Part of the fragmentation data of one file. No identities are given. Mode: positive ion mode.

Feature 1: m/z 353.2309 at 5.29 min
No. m/e Int.
1 353.2292 100
2 291.1356 10

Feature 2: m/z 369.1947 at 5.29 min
No. m/e Int.
1 331.2480 100
2 353.2303 22
3 332.2510 20
4 313.2375 14
5 369.1947 12
6 277.2163 8
7 224.1083 7
8 348.2748 5
9 314.2407 3
10 333.2540 3

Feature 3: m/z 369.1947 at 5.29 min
No. m/e Int.
1 369.1944 100
2 259.0854 42
3 351.1833 20

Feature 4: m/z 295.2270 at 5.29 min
No. m/e Int.
1 295.2265 100

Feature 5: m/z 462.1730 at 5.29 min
No. m/e Int.
1 331.2480 100
2 353.2303 22
3 332.2510 20
4 313.2375 14
5 369.1947 12
6 447.2093 11
7 462.1730 9
8 277.2163 8
9 385.1670 8
10 224.1083 7

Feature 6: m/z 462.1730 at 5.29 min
No. m/e Int.
1 384.1595 100
2 275.0576 55
3 212.0491 35

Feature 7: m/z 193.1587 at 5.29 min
No. m/e Int.
1 193.1587 100

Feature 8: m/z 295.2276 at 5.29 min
No. m/e Int.
1 277.2161 100
2 295.2286 71
3 121.1014 60
4 95.0862 55
5 81.0706 51
6 93.0706 49

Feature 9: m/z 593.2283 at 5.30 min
No. m/e Int.
1 593.2284 100

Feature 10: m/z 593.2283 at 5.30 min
No. m/e Int.
1 593.2272 100
2 441.1805 99

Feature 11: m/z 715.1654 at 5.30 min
No. m/e Int.
1 553.1119 100
2 715.1552 21

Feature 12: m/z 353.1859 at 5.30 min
No. m/e Int.
1 353.1862 100
